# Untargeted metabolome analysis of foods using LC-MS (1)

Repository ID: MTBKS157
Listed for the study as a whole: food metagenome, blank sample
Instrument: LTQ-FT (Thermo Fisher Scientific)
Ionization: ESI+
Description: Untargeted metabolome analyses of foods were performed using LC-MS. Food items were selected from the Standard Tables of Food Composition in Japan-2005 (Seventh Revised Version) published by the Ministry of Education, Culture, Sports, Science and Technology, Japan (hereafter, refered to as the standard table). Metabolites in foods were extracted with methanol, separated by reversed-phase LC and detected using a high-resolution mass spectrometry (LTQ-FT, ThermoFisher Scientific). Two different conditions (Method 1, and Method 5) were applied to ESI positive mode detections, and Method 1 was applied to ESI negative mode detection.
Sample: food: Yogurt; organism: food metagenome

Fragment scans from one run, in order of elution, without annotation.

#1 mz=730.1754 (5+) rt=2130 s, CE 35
697.718 : 572
701.074 : 435
703.561 : 858
719.648 : 762
797.315 : 1562
822.269 : 1235
822.983 : 714
850.604 : 1599
854.194 : 853
854.807 : 9810
872.239 : 3540
876.540 : 10000
981.084 : 411
1988.501 : 2900
1991.554 : 467
1993.944 : 1047

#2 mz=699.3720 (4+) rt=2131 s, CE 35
739.688 : 479
745.613 : 1107
769.412 : 693
798.319 : 526
854.357 : 828
860.331 : 10000
1937.350 : 540
1987.802 : 652
1993.925 : 593
1998.919 : 831

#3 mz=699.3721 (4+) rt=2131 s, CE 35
745.719 : 1113
769.394 : 776
798.387 : 553
854.563 : 823
860.416 : 10000
1996.339 : 562

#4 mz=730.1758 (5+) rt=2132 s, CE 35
697.485 : 572
701.407 : 697
704.127 : 587
720.047 : 482
797.080 : 1157
822.610 : 1584
850.174 : 1035
850.870 : 788
854.796 : 8286
871.569 : 676
872.176 : 1982
876.510 : 10000
1949.582 : 623
1954.706 : 1331
1963.714 : 432
1988.350 : 949

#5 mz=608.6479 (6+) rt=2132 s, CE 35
557.786 : 1801
589.033 : 8267
654.598 : 2401
657.958 : 2335
677.313 : 2683
678.348 : 1688
680.132 : 7148
680.739 : 9536
683.998 : 5620
694.154 : 1759
697.781 : 4878
701.394 : 10000
703.705 : 2422
736.036 : 7217
736.718 : 1458
797.302 : 4963
817.766 : 2539
822.568 : 1969
854.603 : 10000
1957.397 : 1743
1976.240 : 1538
1997.530 : 5127

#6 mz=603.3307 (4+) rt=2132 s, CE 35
399.765 : 594
532.661 : 640
554.912 : 778
559.470 : 790
577.209 : 6460
578.056 : 595
590.426 : 503
594.649 : 4312
693.335 : 1600
701.958 : 1245
708.120 : 2107
739.772 : 2991
745.587 : 9824
763.460 : 631
769.288 : 10000
798.238 : 1736
1925.171 : 1102
1971.230 : 775
1976.018 : 1448
1985.362 : 1127
1993.843 : 1235
1998.676 : 751

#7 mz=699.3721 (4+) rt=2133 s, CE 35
686.180 : 788
745.687 : 970
769.347 : 778
798.291 : 621
854.586 : 1057
860.389 : 10000
1908.911 : 420

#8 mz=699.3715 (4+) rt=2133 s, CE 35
686.345 : 528
739.933 : 432
745.769 : 1140
798.384 : 541
854.519 : 673
860.479 : 10000
1984.168 : 422

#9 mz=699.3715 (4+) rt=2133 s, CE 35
686.256 : 451
739.660 : 428
745.564 : 928
769.176 : 754
798.107 : 465
854.370 : 1053
860.269 : 10000

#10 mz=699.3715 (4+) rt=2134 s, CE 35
686.444 : 481
690.669 : 597
739.951 : 439
745.837 : 1683
769.547 : 674
798.430 : 603
854.579 : 834
859.947 : 664
860.576 : 10000
1986.025 : 524

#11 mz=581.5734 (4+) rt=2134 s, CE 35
531.285 : 1301
548.234 : 435
552.505 : 2197
554.956 : 3713
559.500 : 10000
702.018 : 1718
707.970 : 8335
739.781 : 810
745.649 : 5005
1929.585 : 493

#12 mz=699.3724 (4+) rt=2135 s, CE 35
686.114 : 420
739.685 : 598
745.664 : 1698
769.375 : 861
798.285 : 498
854.502 : 1107
860.372 : 10000

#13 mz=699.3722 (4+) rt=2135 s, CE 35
686.308 : 649
739.790 : 535
745.747 : 1315
769.415 : 635
798.362 : 529
854.728 : 950
860.436 : 10000
1983.064 : 1373

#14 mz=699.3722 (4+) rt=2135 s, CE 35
686.266 : 858
739.781 : 461
745.552 : 1746
769.238 : 645
798.234 : 606
854.418 : 1368
860.251 : 10000

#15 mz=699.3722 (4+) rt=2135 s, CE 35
690.716 : 506
739.729 : 409
745.490 : 524
746.093 : 900
769.398 : 444
798.597 : 701
854.634 : 836
860.551 : 10000

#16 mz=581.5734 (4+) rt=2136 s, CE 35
531.232 : 941
548.087 : 630
552.492 : 2358
554.998 : 3372
559.462 : 10000
701.967 : 1381
707.947 : 7661
739.755 : 909
745.659 : 4385
1946.089 : 704
1954.596 : 597
1980.914 : 673

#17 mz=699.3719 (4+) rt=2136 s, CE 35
686.165 : 660
739.687 : 421
745.587 : 1265
769.230 : 675
798.369 : 618
854.369 : 887
860.280 : 10000

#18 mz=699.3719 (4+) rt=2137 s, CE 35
686.312 : 446
690.757 : 521
739.982 : 675
745.680 : 961
746.327 : 619
769.473 : 785
798.439 : 525
854.460 : 503
855.101 : 414
860.598 : 10000
1981.193 : 424

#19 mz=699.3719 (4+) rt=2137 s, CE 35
690.774 : 403
745.901 : 1370
769.721 : 580
798.660 : 552
854.715 : 963
860.652 : 10000

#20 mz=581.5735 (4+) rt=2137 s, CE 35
531.205 : 1149
548.184 : 562
552.488 : 2115
554.966 : 3411
559.425 : 10000
560.721 : 466
702.040 : 1445
707.922 : 7583
739.803 : 662
745.675 : 5537
1943.771 : 528
1967.269 : 482
1996.929 : 1382

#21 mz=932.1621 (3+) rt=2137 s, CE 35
640.599 : 548
755.390 : 545
798.004 : 1653
798.617 : 1613
827.437 : 490
854.507 : 453
860.479 : 2283
892.955 : 643
1117.908 : 1403
1132.118 : 995
1132.911 : 853
1153.358 : 1368
1154.267 : 486
1200.556 : 791
1201.609 : 523
1240.166 : 509
1240.808 : 1019
1281.022 : 534
1290.063 : 10000
1290.810 : 2139
1990.584 : 1113
1993.803 : 569

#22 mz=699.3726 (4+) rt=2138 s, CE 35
686.495 : 479
690.773 : 652
745.902 : 1389
769.540 : 858
798.504 : 463
854.579 : 629
860.103 : 1077
860.725 : 10000
1976.018 : 454

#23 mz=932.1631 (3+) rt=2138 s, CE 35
640.765 : 680
755.308 : 428
798.283 : 3096
827.434 : 555
854.554 : 530
860.441 : 2034
865.606 : 415
953.818 : 492
1117.904 : 1837
1118.762 : 400
1132.437 : 1498
1133.219 : 590
1153.503 : 941
1154.195 : 431
1200.580 : 968
1240.538 : 1226
1280.948 : 762
1281.927 : 502
1290.043 : 10000
1290.834 : 2272
1933.912 : 461

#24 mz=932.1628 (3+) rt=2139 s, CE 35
640.423 : 592
755.397 : 992
797.920 : 1967
798.694 : 2051
854.780 : 640
860.485 : 2773
953.883 : 627
1010.909 : 535
1117.922 : 1835
1118.786 : 624
1132.161 : 984
1133.029 : 1573
1153.488 : 2054
1196.862 : 689
1200.551 : 775
1225.604 : 512
1240.551 : 1407
1281.379 : 1058
1290.010 : 10000
1290.872 : 7153
1968.365 : 773
1972.844 : 840

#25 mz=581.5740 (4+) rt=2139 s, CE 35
531.148 : 1227
548.138 : 720
552.389 : 1775
554.821 : 2527
559.407 : 10000
702.000 : 1649
707.846 : 7593
739.757 : 588
745.537 : 4688

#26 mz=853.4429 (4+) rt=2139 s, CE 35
447.284 : 1228
739.766 : 1377
745.591 : 4048
769.277 : 2301
792.243 : 715
798.319 : 3906
812.365 : 753
817.248 : 1284
833.445 : 2480
840.162 : 656
955.424 : 1901
983.205 : 2539
989.155 : 10000
1019.509 : 979
1055.132 : 2135
1088.819 : 3323
1106.479 : 770
1132.347 : 657
1177.443 : 1486
1939.385 : 996
1969.962 : 694
1999.409 : 1204

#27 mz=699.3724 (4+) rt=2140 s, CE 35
686.339 : 442
690.854 : 745
739.877 : 417
746.012 : 1477
769.513 : 883
798.756 : 597
854.920 : 806
860.093 : 955
860.710 : 10000

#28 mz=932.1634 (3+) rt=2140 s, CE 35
640.554 : 629
797.980 : 2115
798.668 : 1949
850.982 : 498
854.665 : 643
860.528 : 2883
892.816 : 839
953.951 : 922
1117.969 : 2299
1132.448 : 1896
1153.161 : 770
1153.780 : 824
1196.968 : 1014
1200.645 : 935
1201.618 : 552
1225.266 : 556
1240.143 : 576
1240.756 : 685
1280.865 : 498
1289.775 : 6831
1290.458 : 10000
1993.199 : 550

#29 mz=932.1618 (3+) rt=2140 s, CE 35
755.340 : 620
797.979 : 2148
798.723 : 2422
827.423 : 545
860.558 : 2751
865.333 : 718
892.814 : 820
1117.917 : 1564
1118.672 : 1180
1132.542 : 1793
1133.461 : 536
1153.205 : 651
1153.977 : 1528
1197.042 : 641
1200.557 : 839
1225.428 : 547
1240.496 : 1013
1241.231 : 628
1281.491 : 648
1289.771 : 6011
1290.548 : 10000
1992.838 : 1005

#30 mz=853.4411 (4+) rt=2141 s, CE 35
447.321 : 977
739.885 : 1094
745.737 : 3669
763.358 : 659
769.372 : 2649
798.135 : 2195
798.773 : 1591
812.487 : 764
817.470 : 1869
833.396 : 1826
840.228 : 1675
955.347 : 963
983.308 : 2561
988.628 : 703
989.241 : 10000
1019.407 : 630
1055.237 : 1976
1088.945 : 2827
1106.513 : 900
1177.524 : 1168
1972.041 : 2045
1993.113 : 889

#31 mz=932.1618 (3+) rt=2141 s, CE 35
640.586 : 535
798.220 : 2717
860.395 : 1445
892.763 : 403
953.728 : 447
1117.889 : 1536
1132.527 : 1257
1153.405 : 1323
1200.685 : 848
1240.489 : 939
1280.978 : 539
1290.001 : 10000
1963.374 : 988

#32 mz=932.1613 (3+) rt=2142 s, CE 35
640.782 : 599
798.274 : 3958
799.193 : 530
854.680 : 494
860.438 : 2007
865.638 : 1198
953.882 : 733
1117.997 : 2004
1118.908 : 540
1132.448 : 1595
1133.266 : 557
1153.216 : 558
1153.929 : 1603
1194.152 : 485
1196.933 : 531
1200.688 : 797
1240.406 : 737
1290.068 : 10000
1290.943 : 4565
1964.344 : 585
1981.328 : 741
1999.955 : 880

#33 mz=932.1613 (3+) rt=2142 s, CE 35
640.655 : 489
755.333 : 413
798.187 : 2878
854.346 : 410
860.332 : 1992
1117.596 : 942
1118.298 : 642
1123.436 : 402
1132.460 : 1672
1153.455 : 1471
1197.124 : 600
1200.668 : 643
1240.488 : 1052
1280.516 : 405
1281.302 : 490
1289.976 : 10000
1961.823 : 422
1970.408 : 681
1984.237 : 520
1985.500 : 547

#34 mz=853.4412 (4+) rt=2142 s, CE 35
447.295 : 950
708.031 : 683
739.634 : 1149
745.584 : 3064
769.365 : 2810
792.348 : 768
798.226 : 3948
812.385 : 1056
817.266 : 1426
833.450 : 1196
840.315 : 1417
860.317 : 797
926.490 : 1004
983.109 : 3127
989.121 : 10000
1019.457 : 603
1055.100 : 1814
1088.782 : 2649
1177.486 : 1268
1968.599 : 635
1973.100 : 978
1993.086 : 692

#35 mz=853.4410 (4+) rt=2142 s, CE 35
447.294 : 814
739.719 : 771
745.786 : 3708
763.429 : 642
769.333 : 2585
798.284 : 3191
812.365 : 1508
817.423 : 1107
833.365 : 1162
840.320 : 1028
926.442 : 755
955.311 : 1278
983.338 : 2441
989.176 : 10000
1019.511 : 619
1055.058 : 1510
1088.815 : 1954
1106.482 : 720
1177.492 : 986
1915.787 : 622
1977.238 : 654
1991.171 : 727

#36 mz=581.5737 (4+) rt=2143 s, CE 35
531.251 : 1244
547.969 : 892
552.461 : 1991
554.952 : 3667
559.409 : 10000
560.149 : 599
674.139 : 526
701.971 : 1172
707.871 : 8745
739.548 : 781
745.642 : 5342
1963.846 : 501
1973.817 : 948
1980.139 : 668

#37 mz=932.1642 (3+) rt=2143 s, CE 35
640.476 : 502
755.331 : 427
798.139 : 2783
860.318 : 1442
865.625 : 672
1117.840 : 1427
1132.360 : 1855
1153.432 : 1261
1200.598 : 589
1240.526 : 1309
1280.938 : 541
1290.008 : 10000
1961.195 : 1287

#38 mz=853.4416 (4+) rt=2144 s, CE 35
447.189 : 715
739.591 : 529
745.662 : 2974
769.345 : 2108
792.387 : 593
798.413 : 3298
807.935 : 628
812.517 : 950
817.335 : 1110
833.605 : 1915
840.401 : 1808
955.545 : 859
983.383 : 2191
989.253 : 10000
1019.489 : 791
1055.230 : 2118
1083.041 : 584
1088.749 : 1747
1106.405 : 544
1177.404 : 1009
1992.458 : 1059
1994.875 : 692

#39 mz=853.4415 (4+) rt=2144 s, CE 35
447.292 : 1091
739.757 : 1295
745.601 : 3538
769.271 : 2483
798.319 : 3879
811.452 : 756
812.329 : 1039
817.256 : 1296
833.434 : 1831
840.186 : 1517
884.083 : 660
955.409 : 1064
983.096 : 2703
989.097 : 10000
1019.436 : 739
1055.078 : 1786
1088.785 : 2404
1106.462 : 859
1177.480 : 1387
1973.897 : 854
1975.286 : 1602
1984.130 : 784

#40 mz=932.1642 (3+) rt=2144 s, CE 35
798.251 : 3948
799.233 : 1002
860.188 : 1019
861.003 : 1652
865.908 : 6426
895.760 : 1575
953.884 : 847
994.787 : 857
1117.921 : 1558
1118.734 : 809
1132.553 : 2920
1133.457 : 1254
1153.519 : 1124
1161.058 : 2222
1193.907 : 1569
1201.519 : 800
1240.607 : 1333
1282.046 : 810
1290.153 : 10000
1290.953 : 5854
1970.864 : 876
1986.207 : 923

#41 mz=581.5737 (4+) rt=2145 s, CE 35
531.258 : 1000
548.063 : 883
552.418 : 2086
554.921 : 2815
559.405 : 10000
560.183 : 1127
561.165 : 408
701.905 : 1714
707.891 : 6660
739.674 : 485
745.606 : 4763
1948.911 : 3557
1971.173 : 789
1990.795 : 547
1999.793 : 589

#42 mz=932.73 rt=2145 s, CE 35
640.536 : 1135
641.440 : 520
741.759 : 702
750.925 : 997
793.026 : 421
797.980 : 4910
798.747 : 2400
803.702 : 490
822.305 : 637
827.405 : 534
851.273 : 729
854.536 : 786
860.265 : 2554
860.900 : 899
865.793 : 10000
871.004 : 1788
888.838 : 479
891.425 : 1069
892.857 : 578
895.834 : 1840
897.052 : 439
920.510 : 585

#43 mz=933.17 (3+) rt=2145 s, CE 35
755.362 : 827
798.223 : 4111
860.798 : 2306
865.975 : 6597
871.089 : 1305
895.711 : 1656
1118.458 : 1372
1132.492 : 2876
1133.340 : 2155
1137.575 : 792
1153.502 : 1565
1160.893 : 2195
1161.500 : 1677
1194.145 : 3364
1200.577 : 1277
1240.663 : 1311
1289.688 : 4016
1290.519 : 10000
1291.337 : 2164
1975.934 : 1432
1987.588 : 2847
1993.042 : 1420

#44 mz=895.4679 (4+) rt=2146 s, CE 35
640.567 : 867
664.294 : 657
701.924 : 1157
725.482 : 748
755.020 : 1619
816.610 : 10000
829.632 : 1047
834.108 : 2286
849.757 : 1544
854.554 : 1432
858.877 : 3311
945.428 : 1403
985.379 : 1167
1088.184 : 1244
1111.829 : 5864
1132.523 : 4272
1133.523 : 710
1144.841 : 6494
1224.391 : 1249
1861.777 : 638
1953.976 : 855
1977.178 : 695

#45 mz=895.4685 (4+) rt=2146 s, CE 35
702.123 : 1036
725.733 : 986
754.592 : 707
755.393 : 988
816.746 : 10000
829.725 : 825
834.195 : 2134
849.652 : 1782
854.417 : 986
859.060 : 2800
945.438 : 1136
1088.229 : 898
1105.886 : 626
1111.937 : 5693
1132.055 : 645
1132.721 : 2827
1145.031 : 5220
1224.500 : 817
1931.283 : 883
1939.448 : 660
1979.651 : 826
1994.050 : 917

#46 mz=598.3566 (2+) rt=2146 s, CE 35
244.172 : 2402
440.255 : 3059
553.374 : 837
589.597 : 505
643.436 : 1113
756.481 : 6860
757.565 : 484
952.619 : 10000
953.634 : 1056

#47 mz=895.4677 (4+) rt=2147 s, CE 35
640.746 : 980
701.985 : 1136
725.753 : 977
732.672 : 671
754.938 : 1748
816.767 : 10000
829.799 : 1403
834.102 : 1641
849.611 : 2321
854.615 : 698
858.930 : 4297
945.595 : 1490
1088.114 : 713
1106.285 : 1006
1111.967 : 6445
1132.545 : 4944
1144.946 : 7920
1224.406 : 1063
1914.951 : 760
1958.126 : 1798
1975.241 : 743
1975.879 : 1592

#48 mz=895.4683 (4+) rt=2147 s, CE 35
640.506 : 852
664.246 : 910
701.933 : 1039
725.563 : 908
754.945 : 1769
816.616 : 10000
829.705 : 870
834.054 : 2111
849.605 : 1273
854.529 : 1702
858.891 : 3513
945.533 : 1661
985.378 : 978
1088.039 : 1376
1105.860 : 925
1111.828 : 6367
1132.471 : 4478
1133.321 : 767
1144.874 : 8110
1224.390 : 1355
1991.640 : 789
1994.453 : 999

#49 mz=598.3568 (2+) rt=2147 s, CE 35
244.192 : 2532
440.350 : 3066
544.402 : 468
553.398 : 822
589.412 : 401
643.504 : 1064
756.495 : 6660
757.543 : 405
952.627 : 10000
953.692 : 613

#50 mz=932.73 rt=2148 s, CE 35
640.697 : 788
641.672 : 444
744.801 : 720
751.086 : 1365
774.640 : 834
798.179 : 4382
799.087 : 793
803.573 : 1089
806.299 : 413
822.711 : 620
827.144 : 588
848.515 : 618
853.082 : 408
860.479 : 2338
865.675 : 10000
866.358 : 2646
870.910 : 1624
891.310 : 842
895.801 : 2325

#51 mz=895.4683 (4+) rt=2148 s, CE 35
664.474 : 1143
701.985 : 853
725.687 : 1082
732.638 : 862
755.008 : 1880
816.825 : 10000
834.330 : 1906
849.710 : 1566
854.627 : 1412
859.014 : 4238
883.006 : 941
945.605 : 1614
1083.681 : 1044
1088.447 : 903
1112.061 : 5991
1132.706 : 3948
1133.623 : 825
1145.094 : 4922
1224.364 : 705
1986.123 : 916
1994.666 : 2822
1996.525 : 1179

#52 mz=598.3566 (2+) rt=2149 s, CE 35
244.142 : 2756
440.337 : 2944
498.383 : 444
544.393 : 462
553.445 : 629
589.479 : 425
643.543 : 842
756.518 : 6875
757.458 : 571
952.605 : 10000
953.663 : 735

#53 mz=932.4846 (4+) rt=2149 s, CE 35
750.913 : 1091
797.984 : 2227
798.668 : 1771
803.503 : 781
860.255 : 1813
865.648 : 7427
895.665 : 1738
1118.058 : 2072
1132.708 : 3840
1137.222 : 859
1153.514 : 938
1160.820 : 3962
1193.968 : 2455
1200.509 : 999
1240.446 : 786
1290.038 : 10000
1290.817 : 2473
1916.430 : 2076
1929.215 : 780
1980.997 : 905
1995.739 : 1161
1997.661 : 1309

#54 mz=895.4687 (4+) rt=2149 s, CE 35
701.946 : 888
725.649 : 1075
754.534 : 879
755.157 : 1075
816.658 : 10000
829.624 : 826
834.044 : 2371
849.660 : 1636
854.348 : 2063
858.895 : 3464
945.455 : 1687
1050.567 : 813
1088.113 : 1124
1105.977 : 760
1111.834 : 6050
1132.425 : 5620
1144.851 : 6299
1224.479 : 1240
1964.473 : 1984
1972.588 : 801
1973.566 : 1489
1986.141 : 877

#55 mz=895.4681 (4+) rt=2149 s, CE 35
640.638 : 844
664.312 : 746
702.062 : 828
725.571 : 897
754.659 : 577
755.513 : 877
816.754 : 10000
829.835 : 797
834.239 : 2249
849.792 : 2194
854.449 : 1953
858.994 : 3403
945.574 : 1300
985.612 : 664
1050.589 : 735
1088.382 : 1298
1111.971 : 5132
1132.604 : 4077
1133.607 : 598
1144.998 : 5703
1963.401 : 825
1972.234 : 641

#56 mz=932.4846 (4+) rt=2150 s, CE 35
750.910 : 1166
798.261 : 3586
803.790 : 1318
860.290 : 2212
865.808 : 9150
870.982 : 2142
891.264 : 1092
895.618 : 1926
985.633 : 842
1118.351 : 1064
1132.470 : 3879
1133.472 : 970
1153.598 : 1653
1161.146 : 4385
1193.980 : 3704
1200.602 : 871
1281.469 : 939
1290.069 : 10000
1290.894 : 3496
1942.906 : 927
1993.922 : 2076
1998.948 : 1624

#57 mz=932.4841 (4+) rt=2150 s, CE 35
640.670 : 691
798.310 : 2979
803.653 : 673
860.430 : 1793
865.701 : 6152
870.917 : 919
895.805 : 1357
960.490 : 582
994.551 : 1006
1117.553 : 823
1118.257 : 966
1132.546 : 3181
1137.096 : 737
1153.532 : 970
1160.898 : 2542
1193.979 : 1654
1200.522 : 669
1240.894 : 790
1281.101 : 861
1290.090 : 10000
1290.868 : 1680
1979.321 : 1758

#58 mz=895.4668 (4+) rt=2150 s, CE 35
664.569 : 614
702.031 : 839
725.655 : 969
754.408 : 667
755.156 : 1486
773.858 : 671
816.822 : 10000
834.373 : 1923
850.001 : 1245
854.593 : 1279
859.039 : 3774
882.830 : 727
945.323 : 1003
945.977 : 697
985.544 : 723
1088.776 : 804
1112.031 : 5254
1132.587 : 3523
1133.469 : 1000
1144.638 : 2482
1145.291 : 4116
1224.521 : 1215

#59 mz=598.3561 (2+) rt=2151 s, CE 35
244.219 : 3269
440.259 : 3906
441.356 : 478
553.441 : 818
589.598 : 753
643.488 : 1165
652.354 : 422
756.474 : 7422
757.576 : 2382
952.634 : 10000
953.626 : 4583

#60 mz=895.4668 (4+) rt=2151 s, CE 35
640.508 : 853
664.108 : 887
725.446 : 910
755.127 : 1033
816.504 : 10000
829.540 : 1329
834.013 : 1494
849.525 : 1564
854.147 : 856
858.806 : 3320
945.226 : 1301
1088.010 : 1730
1111.570 : 5645
1132.369 : 4983
1144.665 : 6123
1224.309 : 1361
1965.840 : 1519
1971.942 : 881
1973.209 : 1396
1979.127 : 941
1980.934 : 2534
1984.024 : 2402

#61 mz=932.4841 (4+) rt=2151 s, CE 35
751.138 : 1456
797.963 : 1464
798.621 : 2054
803.962 : 1244
860.064 : 874
860.869 : 1011
865.877 : 10000
871.024 : 1232
891.159 : 956
895.801 : 2812
960.612 : 1071
994.687 : 921
1117.902 : 1176
1132.551 : 3914
1133.574 : 1011
1137.387 : 1033
1161.128 : 5195
1194.086 : 4497
1240.584 : 1094
1282.043 : 783
1290.054 : 8291
1290.960 : 3257

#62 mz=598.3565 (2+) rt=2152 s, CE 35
244.108 : 2798
440.250 : 2869
441.340 : 545
553.382 : 732
589.581 : 718
643.439 : 1052
756.472 : 6343
757.486 : 2502
952.640 : 10000
953.676 : 3975

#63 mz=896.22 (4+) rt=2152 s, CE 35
640.669 : 750
664.267 : 717
702.135 : 798
725.741 : 722
754.774 : 812
816.804 : 10000
829.829 : 988
834.216 : 1394
850.010 : 1454
854.585 : 1128
858.976 : 2837
882.829 : 705
945.580 : 854
985.448 : 741
1083.767 : 687
1088.815 : 867
1111.571 : 1083
1112.229 : 4031
1132.696 : 3257
1144.648 : 1113
1145.256 : 4939
1224.536 : 997
